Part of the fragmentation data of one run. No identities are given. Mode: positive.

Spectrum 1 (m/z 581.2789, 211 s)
195.1107	5
229.1541	6
230.1137	6
245.1243	6
297.1397	5
311.1416	5
318.1111	5
395.7025	6
465.2046	5
523.2357	9
531.7474	28
532.2471	19
573.2690	5
581.2786	100

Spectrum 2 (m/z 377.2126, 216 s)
120.0810	74
148.0738	100
166.0870	49
167.1158	17
183.1503	13
184.1317	22
185.1376	11
192.0833	32
220.0737	15
229.1532	31
287.1518	43
315.1445	36
364.6551	31
365.1487	13

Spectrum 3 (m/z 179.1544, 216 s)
82.0654	1
109.0766	1
121.0777	3
122.0826	10
123.0897	32
125.0703	2
134.0624	2
136.0995	2
138.0748	2
153.0890	1
153.1399	4
154.0651	4
161.1118	2
179.1547	100

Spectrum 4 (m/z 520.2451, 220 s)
86.0957	16
136.0733	10
223.0906	5
229.1529	8
249.1593	15
269.0926	5
295.1046	5
378.1670	5
408.2075	5
463.7042	55
464.2023	47
464.6944	7
485.2359	7
520.2449	100

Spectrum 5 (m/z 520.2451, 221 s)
116.0704	3
151.0304	3
206.0806	3
249.1571	5
299.0662	5
304.1266	4
326.1027	3
350.1718	3
415.1697	4
463.7069	28
464.2044	19
464.7025	6
511.2072	5
520.2443	100

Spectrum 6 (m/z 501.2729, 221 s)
85.0663	7
136.0750	100
137.0802	17
155.0804	7
211.1411	8
217.1360	8
229.1540	33
261.1218	6
271.1419	9
286.1637	11
317.1547	7
383.2313	32
399.2100	14
399.7058	6

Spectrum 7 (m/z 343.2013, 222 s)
86.0945	11
98.9816	10
103.0611	11
148.0766	25
152.0603	12
162.0937	55
181.0771	9
208.0983	100
209.0997	15
210.2496	10
267.1053	11
296.1945	12
319.0529	11
343.2020	64

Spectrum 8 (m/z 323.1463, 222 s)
84.9595	7
85.0965	9
98.9901	10
110.0680	6
145.0279	8
209.0627	7
220.0821	9
263.1280	6
315.0515	7
316.1495	6
317.0956	11
317.1279	8
321.1712	7
323.1477	100

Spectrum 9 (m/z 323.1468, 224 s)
98.9843	6
113.0546	4
131.0019	6
201.0094	4
213.0076	4
232.0880	4
234.0943	5
238.1285	4
251.1277	7
280.0992	4
280.1866	19
281.1901	5
289.1021	5
323.1474	100

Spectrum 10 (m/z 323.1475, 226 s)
81.0709	17
116.0742	30
129.1004	12
171.1062	12
181.1311	12
234.1256	16
243.1616	14
269.1286	11
276.1336	13
288.1327	14
304.1592	14
317.0819	24
321.1648	13
323.1478	100

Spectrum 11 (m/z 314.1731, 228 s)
166.1185	4
170.0544	5
184.0728	4
188.0668	13
225.0204	4
240.1590	4
242.0918	5
243.0867	6
254.1031	5
271.0853	18
289.0734	4
289.0968	7
309.1460	5
314.1732	100

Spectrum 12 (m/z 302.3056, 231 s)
88.0749	8
106.0921	7
113.0595	5
128.0489	6
130.0602	8
138.0774	6
145.0872	5
156.1021	9
173.0316	5
246.0903	8
274.9924	6
277.1237	7
278.0909	5
302.3067	100

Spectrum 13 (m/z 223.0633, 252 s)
84.0426	49
109.0684	46
137.1378	44
149.0103	49
150.1259	59
167.1154	42
179.1109	51
180.9786	59
186.0280	58
195.0418	58
200.1231	46
207.0306	69
209.0155	92
223.0613	100

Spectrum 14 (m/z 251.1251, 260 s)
95.0476	10
98.0658	15
98.9769	11
150.9588	11
158.9315	17
165.1379	11
187.1463	10
192.0519	10
195.0210	12
195.1051	10
208.1539	11
211.1438	31
221.9765	11
251.1270	100

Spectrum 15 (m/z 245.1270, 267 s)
81.0420	9
120.0788	26
137.1277	13
147.0317	11
154.0738	21
198.1015	5
205.0390	6
207.1266	13
212.1628	10
217.1352	7
226.1366	9
229.0930	14
234.1073	7
245.1300	100

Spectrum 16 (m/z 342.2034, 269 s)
82.0717	3
91.0524	4
110.0693	3
156.0962	4
176.1417	3
178.1217	3
188.0693	12
226.9099	3
248.1282	3
265.1483	3
276.3468	4
293.0614	4
294.0997	4
342.2065	100

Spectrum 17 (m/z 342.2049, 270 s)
83.0590	9
93.0215	9
96.0856	9
120.0714	6
137.0686	6
140.0805	7
188.0791	7
214.1507	9
275.1833	8
297.0159	6
313.1939	10
319.1256	7
323.1772	8
342.2049	100

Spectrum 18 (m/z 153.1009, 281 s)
110.0573	16
111.0678	8
121.0761	11
123.0899	50
124.9902	5
126.0880	5
130.0201	9
131.0380	6
135.0914	20
136.8736	4
140.9828	7
153.1006	100

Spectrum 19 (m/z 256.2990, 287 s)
97.0275	6
101.0570	8
116.0706	8
133.0897	6
145.1013	10
163.0483	6
195.1327	9
197.1162	7
217.1121	7
221.0932	7
223.0206	8
234.1147	6
243.1195	8
256.3005	100

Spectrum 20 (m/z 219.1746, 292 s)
74.9301	13
110.0373	12
116.9826	8
117.0582	15
123.0829	13
153.9346	8
177.0083	12
188.0981	13
189.1313	8
193.0893	10
200.1231	10
201.1092	14
203.1477	11
219.1757	100

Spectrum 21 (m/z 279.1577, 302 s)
86.0952	10
120.0946	5
121.1022	14
140.9870	6
149.0217	100
150.0274	11
178.8900	9
196.8469	6
223.1614	7
234.1474	12
243.1151	11

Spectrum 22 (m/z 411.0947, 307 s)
86.0952	9
151.9893	13
156.0681	13
157.9931	15
189.0047	10
192.0625	9
203.0602	9
233.1225	9
240.0552	8
261.0499	10
290.1670	11
369.9967	12
376.0273	13
411.0925	100

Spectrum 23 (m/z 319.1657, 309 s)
105.0726	9
119.0015	7
189.9999	7
206.1268	8
217.1302	6
230.0967	7
254.9290	6
257.1136	9
272.0706	6
274.9098	9
296.9330	7
301.0874	6
306.0582	12
319.1673	100

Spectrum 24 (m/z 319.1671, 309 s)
117.0437	13
142.0222	9
188.0828	10
214.9152	10
219.0371	9
223.0484	11
226.9323	9
249.0103	12
273.0553	9
275.2266	9
291.3181	9
300.1665	9
317.1784	10
319.1689	100

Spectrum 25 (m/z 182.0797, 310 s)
96.0619	14
117.0271	11
122.0844	10
127.1263	10
131.0614	10
134.0574	12
136.0962	9
138.0639	10
147.0685	10
153.1394	16
155.1153	19
164.0691	26
179.0391	14
182.0820	100

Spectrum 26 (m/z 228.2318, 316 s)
95.0879	9
97.1059	9
102.0916	7
125.0696	18
158.0065	9
163.9663	9
168.0839	7
181.0714	9
181.0946	20
190.0084	7
197.1228	7
207.1571	8
211.1033	13
228.2338	100

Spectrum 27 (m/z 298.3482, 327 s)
109.1000	14
113.0946	12
123.1179	13
151.0881	10
168.9780	10
173.9726	13
187.8996	15
207.0221	12
222.1064	12
249.8621	15
257.2421	12
259.1135	12
260.0500	13
298.3469	100

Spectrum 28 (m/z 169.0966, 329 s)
109.1006	16
115.9994	10
121.0736	16
123.1136	10
124.0731	11
125.1029	13
138.1127	17
150.0526	8
150.0877	6
150.1121	9
165.0094	11
169.0985	100

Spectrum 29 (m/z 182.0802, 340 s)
85.0760	9
89.0400	7
105.0335	11
127.0549	11
127.1193	8
139.0687	9
140.0694	9
140.9621	13
153.1302	10
156.0739	8
164.0737	19
173.9966	10
174.8911	8
182.0816	100

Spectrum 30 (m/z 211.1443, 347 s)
86.0785	2
86.0953	11
98.0585	5
110.0738	2
114.0888	8
115.0940	2
122.0824	2
125.9851	2
127.0885	2
154.0749	11
167.0221	2
180.0924	3
183.1516	4
211.1446	100

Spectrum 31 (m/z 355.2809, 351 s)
82.0605	7
84.0465	8
99.0573	6
105.0417	12
131.0822	6
149.0989	6
164.2018	8
175.1532	9
183.1002	7
212.1387	11
284.8901	10
289.1076	11
337.2699	7
355.2827	100

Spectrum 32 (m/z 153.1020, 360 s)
101.9376	11
110.0262	11
110.0572	13
110.0814	6
116.0042	11
119.0288	15
122.0824	10
123.0919	12
129.0217	8
135.0878	7
153.1031	100

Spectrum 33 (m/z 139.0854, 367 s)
80.9399	9
82.0240	13
98.9883	8
109.0750	19
111.0964	14
115.9658	8
121.0570	10
121.0750	21
139.0875	100

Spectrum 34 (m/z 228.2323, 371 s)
83.0823	5
84.0816	5
121.1007	3
149.0120	3
154.1041	4
167.0141	3
181.1001	17
181.9585	4
186.9530	3
200.9720	3
204.9622	3
213.1430	3
214.1205	3
228.2326	100

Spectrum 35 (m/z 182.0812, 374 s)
84.0830	8
109.0792	10
110.0710	10
111.0408	8
133.0733	10
135.0876	12
138.0670	12
139.0627	8
140.0525	9
140.0713	26
155.1165	8
156.0603	9
164.0694	26
182.0819	100

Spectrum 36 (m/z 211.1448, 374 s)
86.0941	17
87.1014	2
110.0684	3
114.0867	3
140.0523	3
154.0739	4
155.1512	6
165.1364	2
177.9694	3
183.1474	12
184.1479	4
185.1662	4
187.9586	3
211.1444	100

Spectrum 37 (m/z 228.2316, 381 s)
84.0796	4
90.9772	6
136.9545	4
146.0925	4
152.9480	3
166.9859	3
169.0920	4
181.0990	13
182.1511	2
185.9868	3
192.0661	5
200.1204	5
213.1627	6
228.2331	100

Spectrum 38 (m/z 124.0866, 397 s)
83.0600	12
124.0876	100

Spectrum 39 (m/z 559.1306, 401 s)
223.0659	4
225.0491	6
268.9733	3
285.0059	2
286.9725	2
297.0738	3
299.0716	4
300.0647	3
301.0562	5
357.0725	3
358.0636	4
360.2055	2
373.1027	5
559.1309	100

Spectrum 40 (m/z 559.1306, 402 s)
223.0621	4
225.0756	4
226.0488	3
227.0423	4
269.0013	2
298.0844	3
299.0606	4
301.0545	5
356.0642	3
356.1017	5
358.0653	3
372.2320	2
373.1159	5
559.1315	100

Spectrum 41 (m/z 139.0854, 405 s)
95.0461	9
108.0690	7
109.0734	9
119.9591	13
120.0414	7
121.0755	28
139.0856	100

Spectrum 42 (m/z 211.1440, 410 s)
79.0515	3
86.0946	17
100.0767	6
114.0929	3
125.0734	4
138.1296	2
141.1072	3
154.0504	2
154.0730	3
155.1532	2
163.0874	3
183.1514	3
198.7863	4
211.1452	100

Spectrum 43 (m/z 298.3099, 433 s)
88.0748	12
104.9819	9
116.1059	9
126.0514	7
155.0072	9
169.1049	8
195.0545	12
251.9078	7
252.1252	8
254.0048	6
256.2635	16
279.2259	7
282.2690	10
298.3111	100

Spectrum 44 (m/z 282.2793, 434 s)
74.9362	6
95.0521	9
125.1349	10
134.9559	8
135.1203	7
136.1134	8
201.9924	9
233.9038	11
236.1822	7
240.2660	7
251.9123	8
261.8906	15
264.2753	8
282.2799	100

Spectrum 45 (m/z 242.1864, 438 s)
84.0784	14
85.0362	18
110.0723	11
113.0937	10
127.0979	11
141.1024	19
152.0795	10
154.0682	10
167.0955	10
175.1019	15
181.0940	16
215.1415	11
225.1600	100
242.1870	69

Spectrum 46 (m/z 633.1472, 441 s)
177.9524	3
223.0639	10
225.0483	8
226.0504	3
227.0419	6
286.0110	4
287.0009	3
299.0670	12
301.0549	10
357.0607	14
358.0700	3
372.0954	6
373.0972	10
633.1507	100

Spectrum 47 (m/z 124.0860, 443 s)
91.0010	6
97.0730	7
115.9640	5
116.9712	4
124.0847	100

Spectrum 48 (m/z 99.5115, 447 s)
88.0030	10
97.0085	100
97.0483	4
98.0057	10

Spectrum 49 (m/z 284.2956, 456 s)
90.9755	8
123.1190	11
139.0542	10
148.9592	12
198.0470	10
199.2027	5
222.8669	8
230.8800	14
251.8768	9
256.8766	11
261.8992	6
263.8954	17
279.9032	14
284.2966	100

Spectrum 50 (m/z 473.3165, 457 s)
107.9679	5
122.0109	7
142.0128	6
195.1457	5
231.0505	5
249.0668	43
305.1313	29
361.1917	75
362.1900	15
417.2551	100
418.2584	34
425.1055	7
436.2859	5
473.3155	50

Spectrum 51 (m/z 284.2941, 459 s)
81.0703	10
132.1018	4
156.0133	3
167.0500	4
209.1841	4
210.8843	4
220.8638	4
228.8983	3
249.8474	3
249.8617	4
261.8907	4
282.2228	3
282.2714	6
284.2953	100

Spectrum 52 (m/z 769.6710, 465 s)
164.9832	12
179.0018	24
180.9801	15
194.9966	36
196.9774	16
197.0099	45
198.0097	10
198.9913	22
210.9928	20
213.0081	55
214.9871	35
216.9920	10
229.0003	29
769.6779	100

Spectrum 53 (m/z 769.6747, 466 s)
178.9995	18
180.9790	15
194.9943	31
196.9750	10
197.0124	38
198.0102	13
198.9907	13
210.9923	14
213.0057	35
214.9835	26
216.9994	8
229.0041	25
247.0104	10
769.6736	100

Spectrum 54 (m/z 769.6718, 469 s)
164.9856	11
178.9987	25
182.9958	11
194.9960	31
196.9734	18
197.0109	41
198.9914	14
213.0045	30
214.9850	25
216.9923	7
229.0015	43
230.0021	10
247.0137	11
769.6744	100

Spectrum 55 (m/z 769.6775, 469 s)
164.9801	9
179.0017	5
180.9813	7
182.9923	4
194.9941	12
197.0111	15
198.9904	13
210.9896	5
213.0049	18
214.9861	14
228.9997	16
232.9973	4
247.0106	5
769.6743	100

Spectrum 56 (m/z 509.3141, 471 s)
89.0592	6
93.0392	6
142.0124	9
154.1603	8
211.1438	6
245.1141	6
264.8440	8
267.0461	7
267.1064	10
291.0417	10
390.6955	8
436.9236	7
506.3902	9
509.3190	100

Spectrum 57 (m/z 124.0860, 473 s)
97.0723	2
106.0751	6
115.9563	4
124.0860	100

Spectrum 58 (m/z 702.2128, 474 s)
223.0647	79
225.0428	93
267.0000	38
285.0094	32
297.0789	33
299.0624	58
300.0617	27
355.0694	77
356.0748	27
359.0229	34
371.1012	100
372.0975	31
429.0863	53
445.1203	40

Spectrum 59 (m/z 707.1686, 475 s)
149.0445	4
223.0639	8
224.0627	4
225.0435	10
287.0121	4
299.0645	10
300.0612	5
355.0691	7
371.1020	10
372.1003	5
373.0994	6
430.0921	3
446.1260	3
707.1682	100

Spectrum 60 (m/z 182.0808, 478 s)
98.0934	6
109.0798	10
118.0620	8
124.0762	8
138.0592	13
140.0761	16
163.0625	11
164.0670	20
164.1042	6
165.0837	7
180.0869	6
182.0821	100

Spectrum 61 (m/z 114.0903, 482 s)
89.9982	10
92.9461	21
96.0781	7
99.0025	13
108.0101	16
109.0091	6
114.0906	100

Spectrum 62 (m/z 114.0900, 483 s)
74.9375	4
92.9488	12
99.0046	5
99.0696	7
100.0060	4
108.0063	5
114.0898	100

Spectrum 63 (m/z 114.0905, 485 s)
74.9359	5
90.0008	8
100.0073	28
102.0118	10
109.0144	10
110.9645	5
111.0153	8
114.0912	100

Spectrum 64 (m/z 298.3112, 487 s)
81.0658	6
83.0828	13
85.0976	8
156.0678	8
184.8914	8
199.0976	8
228.9032	11
233.9329	7
256.2718	7
257.1201	12
276.2737	8
296.2920	8
298.3134	100

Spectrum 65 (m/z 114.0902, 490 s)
100.0052	15
114.0902	100

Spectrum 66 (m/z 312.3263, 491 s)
83.0875	14
97.1025	9
140.1135	14
151.9408	8
156.0052	18
158.0095	7
163.1291	10
184.0015	8
184.8893	10
228.9779	8
245.0939	10
269.2868	8
276.8771	8
312.3310	100

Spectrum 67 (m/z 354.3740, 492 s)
81.0741	8
85.1013	20
167.1454	9
191.0770	17
234.1465	8
240.1000	10
269.3018	11
284.2986	17
285.3049	17
310.3080	15
314.2196	10
325.1448	8
352.3560	10
354.3736	100

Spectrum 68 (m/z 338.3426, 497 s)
83.0873	9
97.1014	8
111.0774	6
111.1214	13
137.1311	7
143.1237	6
163.9083	7
236.8755	9
241.2394	8
277.0891	6
278.2401	6
308.8974	6
322.1921	9
338.3430	100

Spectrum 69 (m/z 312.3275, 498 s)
84.0765	6
109.0287	8
115.1097	8
115.9600	4
138.0923	8
153.0658	7
156.0766	7
191.0735	6
197.1077	6
275.1638	5
310.2073	6
310.3091	9
312.3272	100

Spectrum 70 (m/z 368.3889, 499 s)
89.0782	10
109.0618	8
140.0703	7
144.1337	26
155.0721	7
175.1186	10
187.0565	10
217.0770	8
266.1672	11
271.0615	8
282.3154	21
283.3208	9
366.3769	17
368.3870	100

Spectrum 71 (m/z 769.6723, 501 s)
164.9849	4
179.0008	11
180.9788	7
194.9961	13
196.9747	5
197.0117	15
198.0116	4
198.9927	13
210.9907	8
213.0072	17
214.9863	10
229.0011	15
247.0132	5
769.6762	100

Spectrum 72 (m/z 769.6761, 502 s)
164.9838	4
179.0008	9
180.9810	11
194.9955	17
196.9743	10
197.0106	22
198.9903	14
210.9890	9
213.0073	22
214.0096	5
214.9864	12
229.0007	18
247.0090	4
769.6742	100

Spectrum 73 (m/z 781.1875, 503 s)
167.0552	6
223.0633	13
225.0440	9
227.0376	5
299.0657	10
301.0542	5
355.0699	11
356.0689	8
357.0685	7
371.1008	16
372.1004	16
373.1019	9
429.0863	5
781.1897	100

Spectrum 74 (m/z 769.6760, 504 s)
179.0010	13
180.0027	7
180.9798	11
194.9951	22
196.9734	13
197.0123	29
198.9918	19
210.9921	11
213.0067	40
214.0067	7
214.9848	20
229.0017	22
247.0102	8
769.6754	100

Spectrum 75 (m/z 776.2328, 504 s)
223.0633	30
225.0438	61
281.0527	21
285.0093	64
286.0106	21
297.0868	24
299.0617	63
355.0704	38
359.0277	29
371.1007	100
372.1003	26
373.0915	28
429.0932	23
445.1180	34

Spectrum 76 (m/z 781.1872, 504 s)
223.0625	8
225.0438	13
285.0151	7
297.0848	7
299.0643	13
300.0608	7
301.0571	8
355.0732	15
357.0682	9
371.1010	17
372.1012	18
373.1028	18
447.1095	7
781.1876	100

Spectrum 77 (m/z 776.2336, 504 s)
223.0654	28
225.0415	73
266.9984	22
281.0550	31
283.0327	28
285.0095	69
299.0639	86
355.0707	51
359.0259	33
371.1009	100
372.1017	36
373.1004	23
445.1183	25
772.6796	63

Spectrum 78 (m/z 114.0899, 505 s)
74.9386	8
90.0013	9
90.9984	15
93.0005	4
93.9995	7
99.0058	40
108.0110	23
112.0126	18
114.0896	100

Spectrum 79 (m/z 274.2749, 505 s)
120.0727	6
133.0595	9
163.1434	6
174.0486	7
182.8960	9
187.1072	6
195.1164	7
212.2335	9
234.2012	12
249.0640	8
256.2655	12
258.2771	7
259.1378	8
274.2751	100

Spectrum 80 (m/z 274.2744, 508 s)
107.9624	7
124.0382	8
136.0705	8
160.0991	12
184.1461	5
184.8766	8
203.0936	8
217.1030	8
261.1512	7
271.8546	6
274.2746	100

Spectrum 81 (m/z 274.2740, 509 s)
88.0734	19
110.0942	11
175.0945	11
206.0863	11
230.0026	10
248.0976	12
254.2398	5
274.2742	100

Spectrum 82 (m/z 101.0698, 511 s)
98.0076	18
98.1319	8
101.0708	100

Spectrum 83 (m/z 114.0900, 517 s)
79.0565	9
99.0059	12
114.0915	100

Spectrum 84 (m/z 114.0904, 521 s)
80.0558	8
92.9490	6
100.0041	6
114.0912	100

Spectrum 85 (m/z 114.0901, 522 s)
74.9355	11
80.9942	6
90.0001	7
97.0644	8
99.9570	2
114.0905	100

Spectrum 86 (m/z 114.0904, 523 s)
79.0529	15
81.9975	12
86.0572	6
99.0071	8
109.0140	11
111.0160	12
114.0911	100

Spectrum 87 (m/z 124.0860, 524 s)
83.0591	2
86.0485	2
108.0814	4
124.0862	100

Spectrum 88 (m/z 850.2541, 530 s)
223.0644	44
225.0434	61
283.0333	24
285.0092	62
297.0820	21
299.0611	66
355.0714	78
357.0667	20
359.0297	32
371.1020	100
372.1050	44
373.1007	21
429.0891	21
445.1199	43

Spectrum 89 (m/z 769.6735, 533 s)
164.9848	4
179.0003	10
180.9785	8
194.9966	14
196.9748	6
197.0100	18
198.9901	13
210.9902	5
213.0064	20
214.0068	4
214.9859	8
229.0013	21
247.0124	5
769.6749	100

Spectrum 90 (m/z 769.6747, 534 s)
164.9848	7
179.0016	18
180.9793	7
194.9947	16
196.9799	6
197.0114	20
198.0126	5
198.9907	12
210.9901	8
213.0066	28
214.9880	12
229.0018	22
247.0134	7
769.6757	100

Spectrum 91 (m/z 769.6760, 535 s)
164.9857	7
179.0005	11
180.9820	7
194.9955	11
195.9973	4
196.9754	5
197.0118	20
198.0120	4
198.9907	14
210.9910	7
213.0054	23
214.9857	11
229.0010	17
769.6752	100

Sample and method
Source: Escherichia coli
Acquired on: maXis 4G
Preparation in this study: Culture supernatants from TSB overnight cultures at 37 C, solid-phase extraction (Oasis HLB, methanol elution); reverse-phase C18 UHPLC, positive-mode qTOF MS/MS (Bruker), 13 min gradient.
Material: culture supernatant
Medium: tryptic soy broth
Extract: solid-phase extraction, methanol eluate
Dataset: AMG Bloom Attack
